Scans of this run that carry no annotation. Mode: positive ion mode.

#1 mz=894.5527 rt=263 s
m/e | abundance
74.0971 | 76
147.1856 | 16
183.1624 | 100
185.1594 | 34
292.2275 | 8
294.2247 | 5
401.2956 | 16
403.2919 | 24
405.2861 | 6

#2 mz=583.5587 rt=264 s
m/e | abundance
57.0706 | 6
71.0862 | 4
85.1016 | 2
114.0723 | 11
217.7831 | 5
270.2791 | 11
295.2780 | 4
296.2757 | 100
583.5585 | 12

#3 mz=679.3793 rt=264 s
m/e | abundance
74.0971 | 73
96.0791 | 11
126.0320 | 3
132.0553 | 100
134.0523 | 23
147.1851 | 4
179.9321 | 3
180.7854 | 2
183.1626 | 21
185.1602 | 9
196.9658 | 2
205.1448 | 17
219.8837 | 11
241.1212 | 14
243.1198 | 5
288.2895 | 4
350.1875 | 6
352.1854 | 10

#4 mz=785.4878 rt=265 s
m/e | abundance
74.0970 | 97
86.8986 | 5
147.1851 | 10
153.8702 | 5
153.9075 | 4
183.1624 | 100
185.1595 | 33
292.2297 | 5
294.2228 | 5
298.7255 | 5
403.2880 | 11

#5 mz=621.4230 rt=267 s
m/e | abundance
74.0971 | 100
147.1857 | 10
183.1624 | 52
185.1593 | 13

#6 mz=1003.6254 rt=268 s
m/e | abundance
74.0971 | 63
147.1855 | 10
183.1623 | 100
185.1593 | 23
292.2286 | 7
303.3093 | 10
303.3454 | 11
401.2947 | 20
403.2906 | 16
565.3660 | 5

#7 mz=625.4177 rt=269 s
m/e | abundance
74.0971 | 100
75.1004 | 3
147.1853 | 10
183.1624 | 25
185.1594 | 32
303.3039 | 3
303.3440 | 4

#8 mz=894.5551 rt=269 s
m/e | abundance
74.0970 | 86
147.1857 | 16
183.1623 | 100
184.1649 | 3
185.1593 | 28
292.2266 | 4
294.2240 | 5
401.2939 | 16
403.2910 | 19
405.2881 | 4

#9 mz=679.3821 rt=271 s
m/e | abundance
74.0970 | 70
96.0789 | 11
132.0551 | 100
134.0522 | 21
147.1858 | 7
183.1624 | 26
184.1655 | 4
185.1600 | 7
205.1445 | 14
207.1420 | 4
216.0662 | 2
241.1213 | 15
243.1174 | 6
350.1880 | 9
352.1855 | 8

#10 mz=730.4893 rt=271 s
m/e | abundance
74.0971 | 100
147.1857 | 14
183.1623 | 94
185.1593 | 18
292.2283 | 5
294.2251 | 2
401.2947 | 2
403.2911 | 2

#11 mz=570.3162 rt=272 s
m/e | abundance
57.0343 | 22
59.0500 | 5
63.8834 | 5
67.9880 | 4
74.0971 | 84
90.8957 | 3
96.0789 | 13
103.8474 | 3
132.0553 | 100
134.0521 | 24
157.1227 | 5
183.1623 | 13
205.1447 | 11
241.1215 | 5
243.1175 | 4
265.0385 | 4
303.3175 | 6

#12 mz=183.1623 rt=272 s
m/e | abundance
56.9430 | 8
57.0706 | 8
70.0658 | 3
72.9378 | 22
74.0971 | 100
90.9482 | 10
97.9691 | 2
105.0339 | 50
113.9640 | 52
127.1229 | 3
130.9665 | 2
131.9744 | 33
138.1277 | 4
141.9588 | 8
148.9771 | 4
154.9902 | 3
155.1181 | 6
155.9750 | 5
159.9693 | 16
177.9561 | 3

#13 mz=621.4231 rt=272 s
m/e | abundance
74.0971 | 100
147.1856 | 10
183.1624 | 54
185.1594 | 14

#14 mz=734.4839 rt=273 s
m/e | abundance
74.0970 | 100
75.1003 | 3
147.1856 | 12
183.1623 | 45
184.1660 | 4
185.1592 | 48
294.2262 | 3
405.2902 | 2

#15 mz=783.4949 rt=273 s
m/e | abundance
56.9135 | 5
74.0971 | 100
83.9499 | 6
116.9721 | 7
147.1854 | 7
183.1624 | 98
185.1589 | 12
292.2285 | 8
401.2910 | 7

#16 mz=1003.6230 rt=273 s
m/e | abundance
74.0971 | 48
147.1854 | 14
183.1624 | 100
185.1597 | 24
233.2259 | 5
268.2172 | 4
303.3389 | 6
401.2942 | 24
403.2926 | 30

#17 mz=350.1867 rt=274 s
m/e | abundance
71.0860 | 5
74.0971 | 100
96.0787 | 20
132.0553 | 66
175.1631 | 6
220.7443 | 18

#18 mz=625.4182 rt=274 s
m/e | abundance
74.0971 | 100
147.1859 | 11
183.1623 | 24
185.1595 | 36

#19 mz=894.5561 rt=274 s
m/e | abundance
74.0971 | 80
147.1856 | 15
183.1624 | 100
184.1652 | 3
185.1593 | 33
292.2285 | 7
294.2260 | 7
401.2938 | 16
403.2910 | 21
405.2879 | 7

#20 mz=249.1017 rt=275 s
m/e | abundance
105.0339 | 38
118.0656 | 4
119.0686 | 4
131.0493 | 2
132.0526 | 3
147.0803 | 2
189.0660 | 65
231.0986 | 2
249.1023 | 100

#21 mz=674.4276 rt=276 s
m/e | abundance
57.0341 | 5
59.0499 | 22
66.9847 | 3
74.0971 | 100
80.9485 | 3
96.0892 | 3
117.0914 | 4
147.1861 | 15
183.1626 | 87
185.1588 | 16
203.9126 | 3
401.0201 | 3
474.0183 | 4

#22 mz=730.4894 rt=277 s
m/e | abundance
74.0971 | 100
147.1857 | 14
183.1624 | 87
185.1593 | 17
292.2278 | 4
401.2936 | 2

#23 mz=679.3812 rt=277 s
m/e | abundance
74.0970 | 58
96.0788 | 9
99.9200 | 2
132.0552 | 100
134.0523 | 16
147.1862 | 4
183.1623 | 21
193.1876 | 3
202.1659 | 3
202.8769 | 3
205.1444 | 16
207.1402 | 3
241.1207 | 12
243.1184 | 5
296.8448 | 2
303.3253 | 6
350.1851 | 8
352.1833 | 9

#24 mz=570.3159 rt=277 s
m/e | abundance
74.0971 | 72
96.0786 | 10
132.0553 | 100
134.0523 | 25
147.1841 | 4
169.8722 | 4
183.1624 | 14
185.1598 | 5
205.1438 | 12
217.2547 | 4
243.1171 | 4

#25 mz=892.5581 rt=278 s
m/e | abundance
74.0971 | 75
147.1858 | 16
183.1625 | 100
185.1596 | 15
292.2272 | 6
294.2235 | 4
401.2937 | 22
403.2920 | 11

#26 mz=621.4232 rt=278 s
m/e | abundance
74.0971 | 100
147.1858 | 10
183.1624 | 52
185.1593 | 13

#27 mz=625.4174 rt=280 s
m/e | abundance
74.0971 | 100
75.1005 | 3
147.1856 | 11
183.1623 | 23
185.1594 | 37
219.8109 | 4

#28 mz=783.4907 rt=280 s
m/e | abundance
74.0971 | 100
120.0616 | 5
147.1859 | 18
183.1624 | 98
185.1594 | 17
189.9524 | 7
311.8247 | 6
401.2928 | 13
403.2919 | 8
647.9523 | 7

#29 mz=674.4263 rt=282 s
m/e | abundance
59.0058 | 3
74.0430 | 3
74.0970 | 100
147.1852 | 13
183.1624 | 83
185.1596 | 16
219.0565 | 14
219.0833 | 5
292.2291 | 6
303.3263 | 5

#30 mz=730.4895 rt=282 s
m/e | abundance
74.0971 | 100
147.1857 | 14
183.1624 | 85
185.1593 | 16
292.2279 | 5
294.2246 | 2
403.2923 | 3

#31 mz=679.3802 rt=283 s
m/e | abundance
74.0971 | 66
81.1075 | 2
96.0786 | 8
132.0553 | 100
134.0524 | 21
147.1854 | 5
183.1625 | 23
185.1588 | 8
205.1445 | 17
220.7735 | 9
225.1744 | 3
241.1206 | 16
243.1178 | 6
249.0475 | 3
350.1877 | 12
352.1820 | 9

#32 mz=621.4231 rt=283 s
m/e | abundance
74.0971 | 100
147.1857 | 10
183.1624 | 51
185.1592 | 12

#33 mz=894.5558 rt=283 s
m/e | abundance
74.0971 | 88
75.1007 | 2
147.1860 | 16
183.1624 | 100
184.1664 | 2
185.1593 | 31
292.2287 | 7
294.2253 | 6
303.3108 | 4
303.3508 | 4
401.2944 | 15
403.2909 | 22
405.2865 | 4

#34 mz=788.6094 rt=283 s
m/e | abundance
57.0705 | 12
59.0500 | 19
70.9587 | 3
74.0971 | 100
104.9467 | 4
117.0911 | 8
132.0549 | 14
150.9578 | 4
183.1616 | 9
241.1219 | 7
247.1592 | 3
325.3728 | 3
473.5668 | 4
491.7057 | 4

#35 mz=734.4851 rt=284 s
m/e | abundance
59.0498 | 16
60.0531 | 2
74.0970 | 100
75.1003 | 3
117.0912 | 4
147.1858 | 12
183.1623 | 48
184.1658 | 3
185.1593 | 49
294.2248 | 3
303.3391 | 2
405.2865 | 2

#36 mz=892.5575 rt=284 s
m/e | abundance
74.0970 | 81
147.1859 | 16
183.1623 | 100
185.1593 | 16
292.2270 | 6
294.2257 | 3
401.2935 | 23
403.2911 | 14

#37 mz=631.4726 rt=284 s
m/e | abundance
57.0706 | 6
59.0498 | 6
74.0970 | 100
79.9439 | 4
100.1157 | 4
217.9418 | 28
303.3319 | 10
330.0281 | 5

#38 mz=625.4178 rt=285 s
m/e | abundance
74.0971 | 100
75.1004 | 3
147.1857 | 12
183.1624 | 28
185.1593 | 36
303.3189 | 2

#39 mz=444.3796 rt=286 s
m/e | abundance
50.9649 | 2
57.0706 | 13
74.0971 | 100
76.0870 | 2
80.9481 | 3
86.0970 | 53
159.0911 | 5
212.2007 | 9
240.1958 | 12
316.1849 | 5
379.3198 | 2

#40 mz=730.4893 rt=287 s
m/e | abundance
74.0970 | 100
147.1856 | 14
183.1623 | 84
185.1592 | 17
292.2285 | 4
294.2244 | 3
401.2935 | 2
403.2918 | 3

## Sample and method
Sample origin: Bacillus subtilis
Study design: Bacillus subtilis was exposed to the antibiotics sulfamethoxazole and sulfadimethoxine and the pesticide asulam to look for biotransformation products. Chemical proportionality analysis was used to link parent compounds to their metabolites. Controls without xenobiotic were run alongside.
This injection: treatment: asulam
Dataset: ChemProp2-Xenobiotic Metabolism
